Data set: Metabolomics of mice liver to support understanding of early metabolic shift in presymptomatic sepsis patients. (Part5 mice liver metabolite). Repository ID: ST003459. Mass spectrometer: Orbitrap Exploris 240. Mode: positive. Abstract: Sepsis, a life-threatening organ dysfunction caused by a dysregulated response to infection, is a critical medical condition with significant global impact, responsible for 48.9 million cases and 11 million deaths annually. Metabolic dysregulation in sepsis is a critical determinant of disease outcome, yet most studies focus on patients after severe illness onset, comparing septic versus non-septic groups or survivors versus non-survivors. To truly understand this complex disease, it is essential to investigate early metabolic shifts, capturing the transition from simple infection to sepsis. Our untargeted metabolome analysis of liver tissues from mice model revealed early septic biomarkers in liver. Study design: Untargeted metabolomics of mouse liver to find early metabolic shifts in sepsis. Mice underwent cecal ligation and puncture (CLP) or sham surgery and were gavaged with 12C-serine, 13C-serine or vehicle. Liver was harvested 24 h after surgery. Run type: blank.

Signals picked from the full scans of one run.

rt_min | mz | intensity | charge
8.35 | 725.522 | 1.4e5 | -
8.35 | 244.227 | 1.3e5 | -
8.35 | 282.883 | 1.1e5 | -
8.35 | 275.258 | 9.7e4 | -
8.35 | 282.279 | 8.3e4 | -
8.36 | 211.169 | 4.0e5 | -
8.36 | 272.258 | 3.2e5 | -
8.36 | 277.180 | 3.2e5 | -
8.36 | 964.585 | 3.0e5 | -
8.36 | 460.781 | 2.4e5 | -
8.36 | 307.248 | 2.3e5 | -
8.36 | 87.077 | 2.1e5 | -
8.36 | 394.743 | 1.4e5 | -
8.36 | 295.226 | 1.3e5 | -
8.36 | 88.112 | 1.1e5 | -
8.38 | 392.243 | 2.7e5 | -
8.38 | 760.581 | 2.6e5 | -
8.38 | 253.141 | 2.6e5 | -
8.38 | 115.039 | 2.5e5 | -
8.38 | 416.756 | 2.3e5 | -
8.38 | 239.128 | 2.2e5 | -
8.38 | 157.086 | 2.2e5 | -
8.38 | 120.102 | 1.1e5 | -
8.38 | 366.865 | 1.1e5 | -
8.39 | 269.173 | 2.8e5 | -
8.39 | 226.141 | 1.5e5 | -
8.39 | 176.972 | 1.4e5 | -
8.39 | 512.795 | 7.7e4 | -
8.40 | 248.900 | 1.1e5 | -
8.41 | 367.257 | 4.1e5 | -
8.42 | 281.117 | 1.4e5 | -
8.42 | 288.922 | 9.9e4 | -
8.42 | 188.128 | 7.6e4 | -
8.42 | 112.039 | 7.1e4 | -
8.43 | 330.227 | 3.4e5 | -
8.43 | 86.060 | 2.8e5 | -
8.43 | 216.196 | 1.8e5 | -
8.43 | 104.071 | 1.1e5 | -
8.44 | 256.191 | 3.5e5 | -
8.44 | 165.091 | 2.3e5 | -
8.44 | 121.065 | 1.3e5 | -
8.45 | 265.180 | 2.5e5 | -
8.45 | 211.206 | 9.4e4 | -
8.45 | 244.191 | 6.7e4 | -
8.46 | 289.194 | 2.6e5 | -
8.46 | 289.180 | 8.8e4 | -
8.47 | 165.055 | 3.7e5 | -
8.47 | 307.248 | 2.5e5 | -
8.47 | 197.081 | 2.5e5 | -
8.47 | 179.107 | 1.1e5 | -
8.47 | 368.425 | 1.0e5 | -
8.47 | 139.112 | 9.1e4 | -
8.47 | 287.149 | 8.0e4 | -
8.48 | 253.143 | 3.4e5 | -
8.48 | 200.173 | 1.4e5 | -
8.48 | 199.126 | 9.8e4 | -
8.48 | 163.148 | 9.1e4 | -
8.48 | 285.298 | 6.8e4 | -
8.50 | 240.232 | 3.4e5 | -
8.50 | 332.860 | 7.5e4 | -
8.50 | 482.405 | 6.3e4 | -
8.51 | 186.185 | 3.7e5 | -
8.51 | 293.175 | 1.6e5 | -
8.51 | 279.195 | 1.2e5 | -
8.51 | 341.305 | 1.0e5 | -
8.52 | 294.206 | 3.7e5 | -
8.52 | 315.135 | 3.3e5 | -
8.52 | 378.813 | 9.9e4 | -
8.52 | 137.096 | 8.7e4 | -
8.52 | 125.032 | 6.8e4 | -
8.53 | 320.243 | 4.0e5 | -
8.53 | 103.075 | 1.3e5 | -
8.53 | 225.132 | 1.2e5 | -
8.53 | 327.253 | 1.2e5 | -
8.53 | 335.219 | 1.1e5 | -
8.53 | 215.164 | 8.8e4 | -
8.53 | 309.241 | 7.8e4 | -
8.53 | 273.185 | 7.4e4 | -
8.54 | 252.194 | 1.7e5 | -
8.54 | 367.245 | 1.6e5 | -
8.54 | 313.237 | 1.3e5 | -
8.54 | 251.164 | 8.6e4 | -
8.54 | 172.170 | 7.3e4 | -
8.55 | 594.396 | 1.5e5 | -
8.55 | 704.010 | 1.1e5 | -
8.56 | 281.173 | 1.1e5 | -
8.56 | 219.195 | 7.2e4 | -
8.56 | 143.107 | 7.0e4 | -
8.56 | 113.096 | 6.6e4 | -
8.57 | 253.215 | 1.6e5 | -
8.57 | 339.216 | 1.3e5 | -
8.57 | 323.916 | 7.5e4 | -
8.57 | 296.899 | 5.8e4 | -
8.58 | 288.253 | 1.7e5 | -
8.58 | 559.343 | 1.3e5 | -
8.58 | 263.200 | 8.0e4 | -
8.58 | 654.332 | 6.5e4 | -
8.59 | 119.086 | 6.3e4 | -
8.61 | 241.216 | 1.8e5 | -
8.61 | 236.072 | 1.3e5 | -
8.61 | 217.068 | 1.2e5 | -
8.61 | 185.154 | 7.5e4 | -
8.61 | 88.022 | 7.4e4 | -
8.61 | 144.065 | 7.3e4 | -
8.61 | 114.066 | 6.8e4 | -
8.61 | 403.233 | 6.7e4 | -
8.62 | 275.258 | 7.9e4 | -
8.62 | 661.312 | 7.1e4 | -
8.62 | 112.039 | 6.6e4 | -
8.62 | 241.180 | 5.6e4 | -
8.63 | 231.207 | 1.7e5 | -
8.63 | 213.185 | 1.4e5 | -
8.63 | 703.508 | 1.3e5 | -
8.63 | 99.080 | 8.5e4 | -
8.63 | 364.834 | 8.4e4 | -
8.63 | 143.070 | 5.7e4 | -
8.64 | 139.075 | 6.0e4 | -
8.65 | 247.167 | 1.7e5 | -
8.65 | 255.123 | 1.4e5 | -
8.65 | 337.246 | 1.3e5 | -
8.65 | 332.331 | 1.2e5 | -
8.65 | 127.075 | 6.7e4 | -
8.66 | 413.266 | 1.0e5 | -
8.66 | 699.267 | 1.0e5 | -
8.66 | 151.112 | 1.0e5 | -
8.66 | 175.090 | 9.3e4 | -
8.66 | 328.212 | 7.8e4 | -
8.67 | 101.060 | 3.1e5 | -
8.67 | 316.321 | 2.0e5 | -
8.67 | 233.190 | 1.1e5 | -
8.67 | 535.335 | 8.7e4 | -
8.67 | 213.160 | 7.6e4 | -
8.67 | 152.969 | 6.6e4 | -
8.67 | 434.852 | 5.4e4 | -
8.68 | 99.044 | 9.6e4 | -
8.68 | 313.310 | 7.3e4 | -
8.68 | 109.065 | 6.4e4 | -
8.69 | 315.253 | 3.4e5 | -
8.69 | 116.071 | 1.1e5 | -
8.69 | 285.242 | 1.0e5 | -
8.69 | 472.781 | 8.8e4 | -
8.69 | 244.227 | 8.2e4 | -
8.69 | 199.133 | 7.1e4 | -
8.70 | 181.159 | 1.7e5 | -
8.70 | 163.148 | 1.2e5 | -
8.70 | 313.957 | 1.2e5 | -
8.70 | 128.071 | 1.1e5 | -
8.70 | 263.889 | 1.1e5 | -
8.70 | 499.314 | 7.9e4 | -
8.70 | 557.348 | 7.3e4 | -
8.70 | 187.133 | 7.1e4 | -
8.70 | 354.270 | 6.7e4 | -
8.72 | 600.698 | 7.6e4 | -
8.72 | 495.224 | 6.5e4 | -
8.72 | 290.926 | 6.4e4 | -
8.73 | 253.143 | 8.4e4 | -
8.73 | 149.961 | 7.1e4 | -
8.73 | 446.802 | 5.8e4 | -
8.74 | 186.185 | 2.9e5 | -
8.74 | 219.174 | 2.7e5 | -
8.74 | 288.253 | 2.1e5 | -
8.74 | 221.190 | 1.4e5 | -
8.74 | 88.022 | 6.9e4 | -
8.75 | 343.154 | 1.3e5 | -
8.75 | 298.207 | 9.6e4 | -
8.75 | 347.126 | 9.0e4 | -
8.76 | 279.204 | 3.4e5 | -
8.76 | 163.075 | 3.2e5 | -
8.76 | 193.122 | 2.0e5 | -
8.76 | 87.084 | 1.9e5 | -
8.76 | 97.101 | 9.4e4 | -
8.76 | 281.912 | 7.8e4 | -
8.77 | 177.127 | 3.1e5 | -
8.77 | 98.984 | 2.8e5 | -
8.77 | 211.109 | 2.7e5 | -
8.77 | 155.047 | 1.7e5 | -
8.77 | 397.343 | 1.4e5 | -
8.77 | 159.117 | 1.4e5 | -
8.78 | 172.153 | 1.5e5 | -
8.79 | 269.211 | 2.0e5 | -
8.79 | 146.974 | 1.3e5 | -
8.79 | 341.305 | 1.2e5 | -
8.79 | 128.107 | 1.0e5 | -
8.80 | 474.354 | 3.6e5 | -
8.80 | 635.151 | 2.3e5 | -
8.80 | 760.581 | 2.2e5 | -
8.80 | 322.952 | 1.3e5 | -
8.80 | 267.268 | 1.2e5 | -
8.80 | 476.307 | 1.1e5 | -
8.80 | 282.279 | 9.5e4 | -
8.81 | 581.232 | 4.2e5 | -
8.81 | 271.238 | 3.1e5 | -
8.81 | 613.169 | 2.6e5 | -
8.81 | 203.081 | 2.2e5 | -
8.81 | 503.290 | 2.1e5 | -
8.81 | 119.959 | 2.0e5 | -
8.81 | 513.244 | 2.0e5 | -
8.81 | 158.096 | 1.4e5 | -
8.81 | 141.091 | 1.4e5 | -
8.81 | 228.232 | 1.3e5 | -
